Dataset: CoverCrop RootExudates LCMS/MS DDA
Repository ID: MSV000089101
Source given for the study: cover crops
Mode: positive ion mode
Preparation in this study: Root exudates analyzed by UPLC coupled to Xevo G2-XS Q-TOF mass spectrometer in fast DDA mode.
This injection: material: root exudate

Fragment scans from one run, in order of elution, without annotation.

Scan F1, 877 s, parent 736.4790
mz,intensity
723.475,815
720.300,473
707.219,526
695.504,473
654.424,710
619.397,736
610.451,683
588.428,763
582.720,526
566.331,789
496.810,473
447.279,552
420.016,947
372.160,473
361.893,605
361.306,500
345.205,552
273.190,552
263.176,473
263.091,894
256.231,500
251.881,526
249.912,842
222.112,526
179.131,999
143.077,552
123.938,657

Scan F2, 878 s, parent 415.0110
mz,intensity
399.037,37
397.269,35
375.219,37
374.190,35
352.204,48
327.978,37
327.967,206
326.972,999
299.187,89
283.274,58
272.207,54
241.189,37
232.101,46
230.081,39
151.112,45
141.986,43
122.106,37
95.013,41
81.073,45

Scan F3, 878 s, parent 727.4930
mz,intensity
723.117,115
710.433,115
709.469,74
688.292,74
686.444,253
665.777,82
659.527,82
534.610,86
481.864,86
448.312,95
446.293,78
440.111,144
419.689,74
418.355,78
414.885,74
375.297,156
374.309,210
276.198,571
273.207,103
263.188,78
263.176,82
262.180,999
248.159,82
207.133,86
175.141,115
139.152,86
133.084,95
103.995,444

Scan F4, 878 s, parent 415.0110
mz,intensity
399.942,54
399.015,75
387.172,66
374.216,66
326.965,999
290.180,87
146.003,135
120.087,278
109.099,63
74.048,69
73.048,90

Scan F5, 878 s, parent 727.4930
mz,intensity
685.459,287
685.435,328
681.542,246
646.988,246
643.421,452
626.412,315
596.286,452
553.868,356
542.513,274
477.435,246
441.323,246
406.347,356
375.319,356
375.302,588
374.315,958
374.291,971
359.314,274
340.108,287
290.205,301
276.195,684
263.173,246
262.196,356
262.175,999
261.173,356
124.088,356

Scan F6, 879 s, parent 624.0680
mz,intensity
604.397,768
560.501,999
541.349,768
515.168,768
371.253,692
349.240,730
339.286,768
59.049,730

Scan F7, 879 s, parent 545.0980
mz,intensity
513.174,187
505.465,198
505.296,219
472.326,187
397.916,208
359.350,999
315.002,260
276.210,552
204.171,760
180.076,208
167.103,219
158.123,333
133.094,198

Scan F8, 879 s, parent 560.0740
mz,intensity
519.107,832
489.312,874
365.307,791
302.243,749
165.053,999
134.091,832

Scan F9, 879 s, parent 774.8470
mz,intensity
774.847,999
773.206,30
751.899,51
741.838,51
726.500,30
707.508,34
700.164,164
696.925,30
662.284,30
605.125,30
601.411,95
577.278,30
534.840,37
532.855,56
511.824,34
497.423,46
482.720,34
480.110,112
470.302,47
430.242,49
355.155,37
332.965,86
273.203,35
104.103,34

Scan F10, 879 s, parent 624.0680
mz,intensity
613.714,294
596.481,353
583.416,279
580.490,323
572.984,353
499.300,294
438.791,309
437.930,602
428.266,353
367.346,999
308.304,720
268.257,279
222.963,323
196.141,264
181.947,264

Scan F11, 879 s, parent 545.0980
mz,intensity
489.228,677
473.137,612
464.940,805
387.125,580
349.715,773
348.013,999
309.170,870
307.117,580
266.135,645
95.050,612

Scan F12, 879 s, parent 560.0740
mz,intensity
520.251,555
430.357,466
319.226,599
289.959,755
274.181,422
233.147,999
158.991,688
124.087,444
103.074,400

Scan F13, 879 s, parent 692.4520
mz,intensity
681.478,466
680.937,400
652.945,444
641.170,999
615.446,533
608.646,977
585.368,400
580.877,688
566.973,422
556.647,511
536.436,444
451.158,466
451.060,466
450.278,422
414.252,444
401.031,400
313.162,422
282.277,489
242.175,444
123.938,489

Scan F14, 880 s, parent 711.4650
mz,intensity
692.451,372
692.130,353
673.576,372
641.523,372
631.533,607
544.315,431
540.060,392
513.406,353
505.313,451
491.316,431
476.335,411
457.288,353
452.217,431
273.184,470
173.129,999
139.913,411

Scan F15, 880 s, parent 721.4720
mz,intensity
721.477,999
702.080,48
692.812,42
692.460,199
662.114,38
640.967,46
616.382,38
601.398,42
600.915,64
595.365,48
577.226,50
415.110,44
399.877,155
375.230,44
289.203,50
285.933,42
281.201,58
263.233,36
173.155,66
173.121,46

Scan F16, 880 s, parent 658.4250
mz,intensity
658.426,999
621.462,135
618.977,52
618.493,76
617.508,47
584.369,52
539.337,57
532.366,52
521.317,47
505.227,65
470.181,55
459.327,55
459.279,120
448.167,57
447.886,47
430.278,70
412.311,47
393.201,49
371.235,47
290.181,49
281.118,83
221.143,49
220.069,55
175.129,76

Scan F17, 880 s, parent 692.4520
mz,intensity
690.860,312
679.383,375
673.436,390
640.946,328
636.738,422
622.828,312
621.437,437
593.465,343
592.106,297
568.911,500
566.401,999
563.427,297
546.464,593
533.554,297
523.056,593
463.307,375
454.921,406
439.938,375
413.448,437
391.680,515
383.112,312
256.166,437
201.129,297
175.135,281
159.141,328
115.080,297

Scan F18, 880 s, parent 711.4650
mz,intensity
711.466,999
692.135,72
665.416,33
577.538,25
555.363,31
530.472,25
523.777,21
417.989,31
394.158,60
351.266,24
279.171,33
125.092,21

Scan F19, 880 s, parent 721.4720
mz,intensity
688.999,275
662.540,333
641.550,304
631.980,261
600.367,290
599.386,405
593.385,290
530.219,318
514.419,290
444.325,290
425.267,347
302.183,376
233.178,999
191.131,347
186.122,333
173.155,261
173.121,550
117.102,593
117.086,347

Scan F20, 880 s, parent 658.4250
mz,intensity
634.903,390
601.526,281
587.499,312
564.424,999
560.278,390
541.455,281
491.256,375
450.328,390
363.005,281
357.160,390
331.246,328
228.145,328
177.114,375
133.088,281
133.080,297

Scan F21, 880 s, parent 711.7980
mz,intensity
711.806,999
710.054,18
706.707,16
684.079,18
676.564,24
662.048,21
608.583,58
603.399,23
572.983,22
571.587,17
559.799,24
484.265,17
444.368,16
423.986,26
405.322,31
358.244,32
355.068,24
303.017,18
255.261,16
201.050,17
123.116,18
117.094,23

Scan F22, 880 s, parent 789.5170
mz,intensity
789.528,999
783.161,29
779.846,70
778.864,28
770.163,31
761.533,91
761.182,82
761.160,33
754.561,31
728.826,28
727.681,39
713.677,39
707.946,29
625.398,37
606.478,28
577.602,39
572.390,161
473.110,29
447.303,31
396.240,31
386.850,32
382.376,40
371.254,37
333.143,32
312.333,29
304.174,62
277.220,39
253.067,57

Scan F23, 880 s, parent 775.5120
mz,intensity
775.504,999
759.607,135
739.562,87
733.219,87
717.525,78
715.859,78
715.579,131
713.511,78
691.513,126
683.991,87
653.413,96
648.915,105
640.414,139
608.507,131
591.370,87
569.236,170
531.821,78
479.907,87
463.131,157
445.270,153
443.033,96
433.048,87
415.946,109
407.226,92
256.309,83
223.138,87
204.107,113
176.134,105

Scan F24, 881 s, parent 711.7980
mz,intensity
711.788,999
706.393,82
694.705,79
679.193,86
678.428,72
675.505,82
644.405,62
630.955,69
593.141,72
493.821,65
407.146,120
384.054,72
340.173,106
303.160,168
264.312,62
245.137,86
100.114,96

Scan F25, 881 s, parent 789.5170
mz,intensity
789.511,999
749.503,101
746.509,96
728.518,137
719.832,111
717.519,106
692.135,106
624.767,111
605.901,177
597.671,137
391.236,132
315.286,101
271.180,101
149.091,96
124.091,167

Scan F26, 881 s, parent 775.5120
mz,intensity
775.502,999
728.009,63
726.152,109
714.507,99
705.555,113
694.925,81
693.938,106
676.775,88
609.417,106
605.333,67
558.431,67
531.340,70
456.093,63
439.186,77
377.075,70
359.228,74
355.246,77
169.078,67
146.115,81
119.087,70
89.061,88

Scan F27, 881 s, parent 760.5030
mz,intensity
760.514,999
760.493,302
688.516,38
688.400,36
683.767,44
655.393,36
645.923,54
624.422,62
610.417,38
589.691,42
517.314,54
513.398,42
506.134,40
498.928,36
492.331,54
469.174,36
445.101,42
417.036,50
372.100,38
356.078,64
356.066,40
313.218,36
157.128,36

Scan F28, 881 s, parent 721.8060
mz,intensity
721.816,999
693.126,26
684.933,17
681.487,26
658.958,18
647.464,19
624.687,23
573.941,18
563.377,20
502.465,19
500.389,51
485.147,19
480.377,20
466.322,19
405.326,19
342.937,19
341.327,17
291.044,19
233.179,17
215.143,23
173.148,17
115.115,18
115.109,19
115.076,20
101.103,19
99.083,21

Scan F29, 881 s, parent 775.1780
mz,intensity
775.189,999
747.193,15
739.519,19
739.453,17
733.727,22
729.443,15
713.360,17
691.575,16
690.572,36
650.976,24
643.986,27
640.944,17
633.462,13
621.417,24
621.071,28
609.784,44
580.955,25
563.387,17
554.467,17
497.184,13
492.448,15
491.301,14
469.253,15
429.281,23
386.129,20
357.265,17
337.220,44
151.075,21

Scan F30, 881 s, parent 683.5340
mz,intensity
660.809,352
657.368,455
641.404,382
592.195,411
555.439,294
554.390,999
545.372,294
524.336,837
497.130,352
407.143,367
277.216,264
239.249,485
233.174,308
157.120,279
115.077,264
104.005,264
72.082,294
